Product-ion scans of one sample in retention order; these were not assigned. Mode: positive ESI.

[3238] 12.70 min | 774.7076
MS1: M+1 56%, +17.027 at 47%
strong (>30%): 74.0963
medium (5-30%): 741.0722 736.2891 642.7198 429.3784 428.8265 412.3563 401.3528 384.3262 243.1189 91.9976 88.9594 81.0574
weak (<5%): 61.0702

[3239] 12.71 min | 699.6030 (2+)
strong (>30%): 401.3509 399.3358 384.3249 105.0696
medium (5-30%): 724.4838 456.4352 451.5215 382.3119 355.2999 348.9027 314.7785 313.9053 145.1002 139.7594 121.0899 117.0697 91.9909 91.6248 82.8965 78.1676 71.2860 70.8119

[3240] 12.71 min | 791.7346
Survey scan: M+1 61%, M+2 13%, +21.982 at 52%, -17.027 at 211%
strong (>30%): 111.0915
medium (5-30%): 602.2081 506.3279
weak (<5%): 455.5031 271.0076

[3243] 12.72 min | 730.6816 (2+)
strong (>30%): 386.3412 384.3262 105.0697
medium (5-30%): 667.6005 403.3664 401.3520 377.5014 355.2960 275.0289 131.0850 59.0492
weak (<5%): 231.8515 196.2538 145.1014 137.2217 127.5248 117.0695 88.8122 79.1973 64.2618 61.7768 56.1142

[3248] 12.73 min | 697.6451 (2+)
strong (>30%): 661.6173 643.6091 397.3785 381.3824 379.3672 100.1121
medium (5-30%): 625.7923 420.9735 364.3571 317.6356 252.8159 242.6059 180.9883 173.8606 162.2436 132.8119 117.1390 77.4556 53.7721

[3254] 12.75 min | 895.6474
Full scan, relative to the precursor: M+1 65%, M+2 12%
strong (>30%): 195.0357 116.9678
medium (5-30%): 384.3256 89.0284

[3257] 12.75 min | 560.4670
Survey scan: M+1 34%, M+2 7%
strong (>30%): 547.5156 419.3326 377.2830 265.1576 239.1425 112.0154
medium (5-30%): 267.1738 247.1455 221.1292 215.9018 103.1406

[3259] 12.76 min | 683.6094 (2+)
strong (>30%): 647.6348 384.3254 383.3896 382.3865 381.3826 100.1120
medium (5-30%): 401.3518 382.3392 366.3629 365.3582 364.3564 355.2980 145.1008 131.0854 117.1384 117.0697 105.0699 101.1153 95.0853
weak (<5%): 484.8340 433.4927 187.1468

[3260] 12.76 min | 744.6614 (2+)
strong (>30%): 401.3503 399.3362 384.3252 382.3101 105.0696
medium (5-30%): 681.5858 663.5787 433.9858 417.3466 401.2007 400.3181 388.3150 355.2959 279.8571 169.5174 122.0963 106.8575 103.1029 74.3315 69.0281 57.7537 54.2501

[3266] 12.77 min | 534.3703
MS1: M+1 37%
strong (>30%): 433.2495 377.1873
medium (5-30%): 489.3130 378.2948 321.1234 272.3024 139.0362

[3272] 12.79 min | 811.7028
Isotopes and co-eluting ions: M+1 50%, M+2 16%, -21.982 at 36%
strong (>30%): 111.0915

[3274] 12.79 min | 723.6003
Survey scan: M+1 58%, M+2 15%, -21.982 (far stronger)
strong (>30%): 723.5995
medium (5-30%): 91.9923
weak (<5%): 525.8652 290.7057 256.3198 247.2926 239.8356 189.9426 170.8814 87.9418 63.9134

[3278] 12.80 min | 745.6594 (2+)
strong (>30%): 401.3530 384.3253
medium (5-30%): 695.9690 665.5992 613.7701 385.3282 173.9696 139.3091 131.0854 117.0696 105.0701 88.2162 74.8241

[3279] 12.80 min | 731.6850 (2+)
strong (>30%): 387.3450 386.3414 385.3275 384.3269 105.0699
medium (5-30%): 657.5264 442.6626 406.6765 404.3664 403.3674 402.3564 401.3541 317.1930 314.9426 293.7234 272.5770 269.2617 265.7049 183.2072 174.6424 117.0701 77.5196

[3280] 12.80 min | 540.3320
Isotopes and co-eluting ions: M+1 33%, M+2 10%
strong (>30%): 424.2244 271.6813 212.9285 158.4966 134.7030 120.7382 114.7252 86.8032 77.4287 77.4222 74.5154

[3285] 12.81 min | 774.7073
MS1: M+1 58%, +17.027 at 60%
strong (>30%): 74.0963
medium (5-30%): 401.3523 384.3258 91.9915
weak (<5%): 484.5154 378.9851 232.8658 144.1675

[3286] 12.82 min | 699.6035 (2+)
strong (>30%): 401.3509 399.3353 384.3260 105.0698
medium (5-30%): 382.3110 272.9649 253.9792 203.9867 177.2345 170.4661 154.9384 143.0855 131.0856 124.2646 117.0697 108.4268 91.9915 89.2815 73.9957 59.2076 54.5820

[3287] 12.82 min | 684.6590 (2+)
strong (>30%): 648.6375 385.3297 384.3911 384.3258 383.3897 382.3865 100.1121
medium (5-30%): 695.7900 606.5773 402.3536 365.3599 356.1258 311.2164 310.1435 131.0854 131.0457 128.1282 117.0698 112.1107 111.0520 105.0697 101.1154

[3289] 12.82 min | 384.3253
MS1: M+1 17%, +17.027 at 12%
strong (>30%): 347.7133 210.1348 168.2190 103.0750 73.0283 59.0491 57.0700

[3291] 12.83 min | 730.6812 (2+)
strong (>30%): 386.3409 384.3246 105.0699
medium (5-30%): 667.6091 484.8885 403.3665 401.3513 355.3006 145.1009 131.0851 122.0965 117.0698 59.0493
weak (<5%): 183.0170 167.8538 136.5438 83.4381 79.9506 70.5250 51.3499 51.3081

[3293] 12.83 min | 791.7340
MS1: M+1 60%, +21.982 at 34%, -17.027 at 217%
strong (>30%): 111.0915
weak (<5%): 228.9944 215.9785 112.9722 91.9968 89.1067

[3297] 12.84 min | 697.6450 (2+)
strong (>30%): 661.6224 643.6094 397.3766 381.3808 379.3663 100.1120
medium (5-30%): 706.5779 704.8937 392.6636 384.7449 364.3547 259.9203 211.9196 106.1404 100.7897 86.5177 66.1987 63.9067

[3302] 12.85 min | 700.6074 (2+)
strong (>30%): 484.4154 417.3297 400.3362 385.3281 384.3238 383.3103 382.3132 355.2951 257.0934 232.7294 161.4918 131.0854 105.0698 62.4524
medium (5-30%): 60.5549

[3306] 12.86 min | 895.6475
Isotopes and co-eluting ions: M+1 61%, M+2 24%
strong (>30%): 195.0358 116.9680
medium (5-30%): 664.3308 539.1099 359.2537 332.8473 173.8672 106.0998 102.0450 74.9266

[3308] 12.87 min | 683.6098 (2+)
strong (>30%): 647.6346 384.3249 383.3896 382.3863 381.3831 100.1119
medium (5-30%): 401.3527 366.3629 365.3593 364.3549 355.2985 145.1011 131.0853 117.1384 117.0696 105.0698 101.1152
weak (<5%): 384.3728 83.0854

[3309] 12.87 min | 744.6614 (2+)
strong (>30%): 401.3532 399.3366 384.3256 382.3097 105.0696
medium (5-30%): 681.5891 663.5795 417.3505 400.3148 386.3407 362.6259 355.2990 354.9552 310.6052 197.5664 150.6130 136.0263 135.0110 131.0862 127.3396 117.0697 94.9985

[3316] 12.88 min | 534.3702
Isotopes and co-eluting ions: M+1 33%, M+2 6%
strong (>30%): 433.2500 377.1871 321.1237
medium (5-30%): 489.3113 265.0626 91.9914
weak (<5%): 174.0533 57.0700

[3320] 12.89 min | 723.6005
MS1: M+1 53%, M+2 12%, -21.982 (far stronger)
strong (>30%): 723.5995
weak (<5%): 694.5627 670.9771 455.0874 398.4250 356.0622 121.1021 112.1363 91.9964 54.0029

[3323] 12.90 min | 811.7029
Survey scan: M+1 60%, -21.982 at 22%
strong (>30%): 111.0915

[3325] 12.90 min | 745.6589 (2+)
strong (>30%): 401.3540 384.3245
medium (5-30%): 699.0211 696.1629 670.8453 665.5939 431.5166 402.3570 385.3296 355.2948 272.7237 271.4907 262.9142 158.5113 144.0286 131.0851 123.1151 117.0698 105.0698 91.9986 60.0781 56.2722

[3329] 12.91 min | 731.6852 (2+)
strong (>30%): 402.3564 401.3528 387.3420 386.3419 385.3281 384.3234 105.0699
medium (5-30%): 404.3686 403.3665 313.1122 282.7126 260.2756 249.3074 169.4134 131.0857 125.1149 106.0730 103.3371 102.7123 77.5156 74.2347 73.3795

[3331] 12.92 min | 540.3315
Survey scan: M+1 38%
strong (>30%): 184.2226 122.8539 120.0734 107.9735 79.9152 71.0157

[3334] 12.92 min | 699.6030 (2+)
strong (>30%): 401.3521 384.3254 382.3100 105.0702
medium (5-30%): 399.3356 380.9345 315.1082 239.7115 182.1855 164.9972 153.4847 150.9975 145.1012 131.0854 120.0820 117.0695 101.7771 91.9987 60.4013

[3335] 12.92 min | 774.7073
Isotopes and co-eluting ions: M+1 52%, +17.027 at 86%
strong (>30%): 74.0963
medium (5-30%): 401.3528 384.3255
weak (<5%): 412.3579 394.7997 262.0111 252.9769 105.0699

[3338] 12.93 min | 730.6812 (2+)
strong (>30%): 386.3412 384.3258 105.0698
medium (5-30%): 667.6099 403.3672 401.3517 355.2990 131.0851 122.0964 117.0696 59.0493
weak (<5%): 223.5440 145.5550 67.0564 64.0397 60.2477

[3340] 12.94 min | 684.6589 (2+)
strong (>30%): 648.6379 385.3288 384.3922 383.3902 382.3862 381.3815 100.1120
medium (5-30%): 692.5971 402.8898 384.3233 366.3631 365.3592 236.7049 194.2592 144.1831 131.0855 126.3078 126.2787 117.1388 105.0695 101.1151 100.5733

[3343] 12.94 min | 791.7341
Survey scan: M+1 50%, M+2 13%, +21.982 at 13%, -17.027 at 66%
strong (>30%): 111.0915

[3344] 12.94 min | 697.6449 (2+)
strong (>30%): 661.6205 643.6106 397.3783 381.3835 100.1120
medium (5-30%): 482.1202 431.7504 379.3673 364.3577 362.3442 322.3438 267.7113 154.8055 134.5726 130.1709 117.1380 109.3957 77.5283 73.5670 72.2594 64.9981 59.1365

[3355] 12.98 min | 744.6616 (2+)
strong (>30%): 401.3516 399.3369 384.3259 382.3100 105.0697
medium (5-30%): 696.3507 663.5706 614.7477 472.4080 462.2222 415.8927 386.3377 355.2994 334.1227 306.5759 266.8458 215.2745 145.1006 124.4571 117.0692 88.9395 59.0493

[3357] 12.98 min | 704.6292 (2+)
strong (>30%): 704.6307 423.8415 403.3594 386.3326 385.3301 384.3265 232.2139 106.0731
medium (5-30%): 398.8040 121.0893 113.7423 111.0431 106.2925 105.0700 88.1832 61.7598 60.8319 51.3164 50.3254

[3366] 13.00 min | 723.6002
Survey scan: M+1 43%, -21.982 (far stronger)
strong (>30%): 723.5968
medium (5-30%): 698.1981 580.6332 483.8158 386.3896 291.1617 214.8096

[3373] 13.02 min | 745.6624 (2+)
strong (>30%): 385.3288 384.3263
medium (5-30%): 595.2113 401.3536 400.3413 383.3164 377.3806 203.4897 105.0697 103.1413 97.1207 93.5852

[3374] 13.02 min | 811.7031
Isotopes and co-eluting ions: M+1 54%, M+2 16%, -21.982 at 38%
strong (>30%): 111.0916
medium (5-30%): 725.3950
weak (<5%): 420.1522 96.9587

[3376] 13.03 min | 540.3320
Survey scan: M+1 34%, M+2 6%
strong (>30%): 483.3639 111.4037 55.2685 50.9109

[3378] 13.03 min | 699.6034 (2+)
strong (>30%): 401.3511 399.3365 384.3259 382.3106 105.0696
medium (5-30%): 663.5754 498.4937 463.4812 417.3471 417.2913 338.7789 164.1330 136.4294 131.0851 117.0695 115.6197 109.3937 95.9248 89.0145 82.9895 82.7050 54.5794

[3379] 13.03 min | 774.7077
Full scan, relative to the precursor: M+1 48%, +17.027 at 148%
strong (>30%): 384.3257 74.0963
medium (5-30%): 699.1278 429.3830 412.3541 252.8357 244.1083 147.0224 131.8839 88.9629

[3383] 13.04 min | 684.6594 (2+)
strong (>30%): 648.6385 385.3275 384.3914 384.3262 383.3896 382.3868 100.1120
medium (5-30%): 505.2203 401.3533 372.0454 365.3606 180.3273 105.0697 102.8881 74.7389 69.8465 60.4093 53.9239 53.8137 52.7568

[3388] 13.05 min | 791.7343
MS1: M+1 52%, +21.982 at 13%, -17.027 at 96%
strong (>30%): 111.0916
weak (<5%): 608.9058 313.3289 302.1341 253.9469

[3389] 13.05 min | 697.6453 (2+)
strong (>30%): 661.6207 643.6115 397.3782 381.3825 379.3685 100.1120
medium (5-30%): 685.5314 614.8320 581.4592 447.7013 364.3551 258.9779 173.7178 147.1803 143.8652 131.0674 89.6539 77.0797 66.2936 63.6219 62.6681 58.2078

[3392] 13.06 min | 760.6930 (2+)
strong (>30%): 401.3514 384.3250
medium (5-30%): 697.9429 665.5951 505.1561 355.2990 331.5873 159.1171 157.8663 145.1009 142.3117 131.0851 117.0697 105.0700 100.6067 60.0807 60.0556 59.0604
weak (<5%): 102.3088 79.7151 77.5186 68.2185

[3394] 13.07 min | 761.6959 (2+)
strong (>30%): 402.3534 401.3527 385.3309 384.3268
medium (5-30%): 697.6785 666.5937 328.0845 272.6018 207.6629 163.9868 153.5036 131.0857 107.3339 105.0698 101.3263 90.6158 63.6536 60.0558 54.1261

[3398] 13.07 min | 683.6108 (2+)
strong (>30%): 647.6353 384.3245 383.3898 382.3865 381.3831 100.1120
medium (5-30%): 661.0609 629.6201 628.8318 401.3497 366.3626 365.3594 364.3574 355.2957 131.0854 117.1382 105.0699 101.1154 81.0699
weak (<5%): 633.8914 544.0489 164.5257

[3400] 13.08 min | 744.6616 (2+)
strong (>30%): 663.5834 401.3521 399.3345 384.3262 382.3090 131.0851 105.0700
medium (5-30%): 711.6044 697.5710 407.2113 386.3392 355.2966 310.8107 250.9161 165.8488 139.2061 122.0955 120.8925 117.0695 116.0713 111.9241 59.0493

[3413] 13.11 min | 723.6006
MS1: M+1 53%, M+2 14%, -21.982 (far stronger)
strong (>30%): 723.5997
medium (5-30%): 697.6329 418.6143 157.0249 141.5032 111.1662
weak (<5%): 76.2465 52.5103

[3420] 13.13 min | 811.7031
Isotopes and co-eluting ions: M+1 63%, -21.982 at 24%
strong (>30%): 111.0915

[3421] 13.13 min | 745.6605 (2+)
strong (>30%): 401.3494 385.3275 384.3264 105.0697
medium (5-30%): 767.0906 663.3337 400.3441 383.3136 287.5468 187.1474 166.6641 144.0708 144.0582 140.5791 77.7802 77.6906 59.4821 59.0493 56.8451

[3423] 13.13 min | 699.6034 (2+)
strong (>30%): 401.3522 399.3348 384.3258 382.3126 131.0852 105.0698
medium (5-30%): 417.3415 405.9755 355.3009 316.1386 240.6047 145.1017 122.6685 122.0967 117.0696 94.5122 93.2697 92.3035 73.7783 58.3304

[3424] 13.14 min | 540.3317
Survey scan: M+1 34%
strong (>30%): 390.1925 331.3867 310.8545 279.5661 272.5670 171.2982 164.5477 158.7468 142.7038 135.6358 127.6963 87.5125 80.5178 54.4477

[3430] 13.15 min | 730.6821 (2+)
strong (>30%): 386.3412 384.3257 105.0698
medium (5-30%): 667.6099 403.3681 401.3530 367.2997 355.2993 131.0851 122.0961 117.0695 91.9920
weak (<5%): 630.3065 435.8778 431.3054 238.8183 194.9169 141.3567 120.0811 94.6691 59.0493

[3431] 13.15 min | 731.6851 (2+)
strong (>30%): 387.3432 386.3403 385.3281 384.3275 105.0699
medium (5-30%): 668.6128 568.1035 484.5432 435.7767 404.3725 402.3559 401.3514 335.1700 187.5628 146.1467 126.1189 122.0965 117.0704 97.8666 93.6370 83.4037 62.9048

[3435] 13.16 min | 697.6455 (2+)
strong (>30%): 661.6241 643.6136 397.3779 381.3843 379.3696 100.1120 91.9978
medium (5-30%): 517.0769 278.2238 275.1076 161.0939 121.1680 109.7046 109.3368 71.8712 57.0967 53.6739

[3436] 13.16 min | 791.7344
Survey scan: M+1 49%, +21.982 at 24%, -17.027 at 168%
strong (>30%): 111.0915
medium (5-30%): 354.6855
weak (<5%): 607.8695 451.0013 327.7619 258.2963 218.8550 142.9119

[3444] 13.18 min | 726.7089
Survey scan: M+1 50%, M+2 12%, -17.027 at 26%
strong (>30%): 645.6290 381.3829
medium (5-30%): 659.1066 587.2991 364.3571 100.1121

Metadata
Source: Homo sapiens
MS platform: Thermo Q Exactive Orbitrap
Time: 24 hours
Genotype: wild type
Material: lung cancer cells
Strain: A549
Treatment: 13C3 serine tracer
Method: reversed phase C30, positive mode
Project: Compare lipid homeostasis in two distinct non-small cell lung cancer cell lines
